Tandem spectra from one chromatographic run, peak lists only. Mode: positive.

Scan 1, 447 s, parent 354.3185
[
(77.0061; 8)
(99.0624; 12)
(104.0592; 18)
(135.0854; 8)
(161.1043; 10)
(313.2850; 16)
(331.3043; 100)
(332.2979; 25)
(333.2991; 10)
(354.3188; 35)
]

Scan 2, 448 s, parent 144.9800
[
(121.9647; 100)
(122.9654; 5)
(131.9599; 30)
(133.9591; 3)
(144.9814; 36)
]

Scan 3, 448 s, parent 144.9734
[
(121.9650; 100)
(122.9699; 2)
(131.9602; 28)
]

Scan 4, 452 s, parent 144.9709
[
(121.9654; 100)
(123.9645; 4)
(131.9602; 35)
]

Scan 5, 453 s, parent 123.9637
[
(83.0592; 9)
(116.9716; 5)
(123.9638; 100)
]

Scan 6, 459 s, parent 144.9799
[
(121.9651; 100)
(131.9604; 32)
(144.9804; 34)
]

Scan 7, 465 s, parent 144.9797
[
(121.9650; 100)
(131.9607; 29)
(144.9806; 37)
]

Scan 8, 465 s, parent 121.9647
[
(103.9574; 6)
(121.9640; 100)
]

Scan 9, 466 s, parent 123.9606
[
(92.9318; 7)
(121.9671; 5)
(123.9631; 100)
]

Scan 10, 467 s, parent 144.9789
[
(121.9651; 100)
(122.9682; 4)
(131.9609; 41)
(144.9810; 26)
]

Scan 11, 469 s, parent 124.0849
[
(123.9638; 75)
(124.0369; 4)
(124.0867; 100)
]

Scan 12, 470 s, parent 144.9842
[
(121.9651; 100)
(123.9623; 3)
(131.9605; 40)
(144.9806; 30)
]

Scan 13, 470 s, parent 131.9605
[
(86.0161; 6)
(86.0927; 12)
(87.0973; 7)
(121.9652; 100)
(131.9604; 35)
]

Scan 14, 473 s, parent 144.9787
[
(121.9651; 100)
(123.9642; 2)
(131.9609; 34)
(144.9811; 42)
]

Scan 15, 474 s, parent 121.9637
[
(108.9460; 3)
(115.9403; 3)
(121.9644; 100)
]

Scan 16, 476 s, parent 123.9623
[
(90.9449; 7)
(123.9643; 100)
]

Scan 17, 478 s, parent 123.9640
[
(83.0582; 12)
(123.9632; 100)
]

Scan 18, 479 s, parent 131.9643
[
(80.9365; 3)
(86.0951; 11)
(121.9054; 5)
(121.9656; 100)
]

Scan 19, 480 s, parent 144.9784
[
(121.9650; 100)
(123.9628; 3)
(131.9599; 34)
(144.9810; 46)
]

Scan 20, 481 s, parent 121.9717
[
(80.9385; 65)
(113.9628; 100)
]

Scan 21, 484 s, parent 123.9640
[
(81.0695; 20)
(105.0447; 15)
(123.9620; 100)
]

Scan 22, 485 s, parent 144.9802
[
(121.9648; 100)
(122.9678; 3)
(123.9643; 2)
(131.9602; 36)
(144.9807; 28)
]

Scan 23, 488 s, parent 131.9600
[
(86.0933; 23)
(94.9997; 7)
(98.9436; 5)
(121.9652; 100)
(123.8505; 4)
(131.9589; 18)
]

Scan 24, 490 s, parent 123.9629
[
(121.9628; 5)
(123.9634; 100)
]

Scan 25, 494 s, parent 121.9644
[
(121.9651; 100)
]

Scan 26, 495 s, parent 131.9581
[
(86.0946; 13)
(87.0972; 6)
(108.9464; 6)
(121.9652; 100)
(122.9643; 6)
(131.9595; 25)
]

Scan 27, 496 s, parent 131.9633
[
(86.0936; 26)
(108.9491; 9)
(121.9649; 100)
(131.9604; 31)
]

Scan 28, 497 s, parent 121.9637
[
(103.9530; 7)
(121.9648; 100)
]

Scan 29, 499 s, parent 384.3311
[
(91.8963; 4)
(137.0393; 4)
(240.2281; 4)
(242.2821; 4)
(338.3447; 34)
(339.3563; 7)
(342.2227; 4)
(382.3230; 4)
(382.4470; 6)
(384.3312; 100)
]

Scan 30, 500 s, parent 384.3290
[
(97.0706; 4)
(123.1229; 5)
(139.0794; 3)
(142.0835; 5)
(160.0773; 3)
(218.1071; 4)
(278.0663; 6)
(338.3391; 19)
(382.3383; 8)
(384.3272; 100)
]

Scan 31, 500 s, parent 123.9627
[
(122.9707; 13)
(123.9277; 8)
(123.9627; 68)
(124.0367; 4)
(124.0870; 100)
]

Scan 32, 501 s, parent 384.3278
[
(87.0413; 3)
(100.0748; 4)
(159.0712; 4)
(203.8670; 4)
(264.1177; 4)
(315.2100; 3)
(336.2611; 5)
(338.3415; 6)
(382.4594; 5)
(384.3293; 100)
]

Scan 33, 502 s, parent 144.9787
[
(121.9648; 100)
(123.9642; 4)
(131.9608; 36)
(144.9807; 32)
]

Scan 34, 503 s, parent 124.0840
[
(83.0613; 11)
(121.0097; 5)
(124.0839; 100)
]

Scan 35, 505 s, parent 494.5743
[
(98.9794; 80)
(113.1325; 78)
(155.1209; 80)
(175.1295; 63)
(253.8045; 65)
(267.1724; 100)
(283.2605; 50)
(313.2858; 60)
(421.3632; 63)
(491.5406; 70)
]

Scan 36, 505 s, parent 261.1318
[
(102.0895; 8)
(112.0539; 11)
(191.8856; 5)
(261.1291; 100)
]

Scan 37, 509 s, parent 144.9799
[
(121.9649; 100)
(123.9620; 2)
(131.9608; 32)
(144.9810; 44)
]

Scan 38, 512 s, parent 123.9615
[
(97.0734; 2)
(108.9334; 2)
(110.9453; 3)
(121.9639; 1)
(123.9631; 100)
]

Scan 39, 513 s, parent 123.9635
[
(83.0605; 8)
(84.0451; 8)
(104.9479; 5)
(121.9675; 6)
(123.9635; 100)
]

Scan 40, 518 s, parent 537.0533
[
(87.0412; 34)
(117.0899; 55)
(186.1236; 48)
(233.1732; 19)
(240.8478; 10)
(281.2967; 11)
(282.2796; 100)
(283.2809; 22)
(299.3029; 28)
(535.3657; 12)
]

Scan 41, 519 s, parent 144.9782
[
(103.9545; 2)
(121.9650; 100)
(123.9633; 3)
(131.9606; 30)
(144.9810; 44)
]

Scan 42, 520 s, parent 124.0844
[
(83.0594; 8)
(92.9295; 2)
(121.9604; 3)
(124.0860; 100)
]

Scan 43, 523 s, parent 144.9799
[
(121.9651; 100)
(123.9641; 3)
(131.9608; 29)
(144.9809; 36)
]

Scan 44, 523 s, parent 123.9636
[
(115.9612; 3)
(121.9628; 3)
(123.9626; 100)
]

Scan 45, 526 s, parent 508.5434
[
(141.9700; 5)
(171.1429; 6)
(181.9532; 6)
(236.1692; 6)
(256.2597; 6)
(285.2984; 8)
(339.8242; 6)
(395.1987; 6)
(476.4120; 6)
(508.5486; 100)
]

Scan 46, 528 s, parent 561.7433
[
(117.0904; 16)
(180.0666; 17)
(244.1724; 24)
(282.2762; 20)
(299.3021; 21)
(309.8069; 16)
(310.3089; 91)
(559.1057; 21)
(559.3823; 100)
(559.5186; 29)
]

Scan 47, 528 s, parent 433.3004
[
(98.9833; 100)
(179.0005; 7)
(194.9948; 8)
(210.9902; 3)
(213.0056; 4)
(214.9852; 3)
(267.1740; 7)
(281.1064; 4)
(431.3478; 3)
(433.2988; 35)
]

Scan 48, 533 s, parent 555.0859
[
(81.0287; 21)
(87.0442; 38)
(117.0908; 100)
(133.0856; 32)
(175.1309; 43)
(186.1222; 72)
(190.8981; 25)
(233.1773; 29)
(244.1632; 22)
(313.1952; 21)
]

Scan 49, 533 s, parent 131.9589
[
(75.0966; 3)
(86.0950; 12)
(91.9362; 3)
(103.0284; 5)
(105.0385; 4)
(120.0231; 4)
(121.9643; 100)
(123.9640; 5)
(131.9606; 33)
]

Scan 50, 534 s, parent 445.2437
[
(81.0690; 36)
(117.0894; 55)
(163.1461; 36)
(175.1093; 54)
(177.0851; 31)
(191.1856; 30)
(245.1710; 46)
(307.2898; 31)
(443.2990; 39)
(443.3349; 100)
]

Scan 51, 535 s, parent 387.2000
[
(117.0355; 8)
(127.1100; 8)
(147.1118; 7)
(259.9928; 9)
(276.8706; 8)
(316.0649; 8)
(339.3482; 15)
(341.1978; 21)
(385.2848; 26)
(387.2014; 100)
]

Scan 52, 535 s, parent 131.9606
[
(86.0962; 14)
(121.9654; 100)
(122.9665; 4)
(123.9656; 4)
(131.9611; 35)
]

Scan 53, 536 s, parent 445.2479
[
(81.0680; 22)
(151.1385; 22)
(163.9059; 19)
(165.0543; 23)
(220.1701; 29)
(307.2975; 41)
(379.8463; 19)
(397.2992; 23)
(443.2282; 37)
(443.3366; 100)
]

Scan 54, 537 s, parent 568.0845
[
(81.0311; 14)
(117.0895; 32)
(137.1084; 16)
(175.1256; 20)
(282.2784; 75)
(283.2753; 19)
(310.3102; 100)
(327.3342; 21)
(565.5697; 68)
(566.5615; 29)
]

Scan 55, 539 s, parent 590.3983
[
(117.0902; 26)
(186.1245; 19)
(273.1869; 17)
(309.3224; 22)
(310.3129; 35)
(327.3345; 38)
(587.5507; 46)
(588.3921; 20)
(588.5591; 31)
(590.4005; 100)
]

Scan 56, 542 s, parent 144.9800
[
(121.9649; 100)
(122.9690; 2)
(131.9604; 31)
(144.9810; 43)
]

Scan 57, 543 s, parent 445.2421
[
(85.1004; 6)
(109.0353; 7)
(188.0000; 9)
(227.0734; 10)
(399.2307; 13)
(406.4154; 9)
(428.2365; 9)
(443.2931; 18)
(443.3428; 40)
(445.2420; 100)
]

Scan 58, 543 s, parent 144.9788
[
(121.9649; 100)
(122.9672; 2)
(131.9606; 30)
(144.9813; 36)
]

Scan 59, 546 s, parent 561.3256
[
(281.2949; 13)
(282.2780; 96)
(283.2842; 5)
(299.3036; 12)
(309.3279; 12)
(310.3102; 100)
(311.3175; 4)
(327.3362; 15)
(559.3798; 23)
(561.3220; 12)
]

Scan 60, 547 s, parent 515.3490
[
(84.0430; 67)
(124.1161; 38)
(185.9682; 34)
(190.9008; 43)
(191.8967; 45)
(287.2342; 47)
(435.3517; 35)
(470.3552; 30)
(512.4932; 100)
(513.4997; 46)
]

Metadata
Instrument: maXis
Study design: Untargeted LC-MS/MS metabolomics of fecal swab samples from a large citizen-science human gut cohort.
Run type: blank
Project: AmericanGut3K dataset
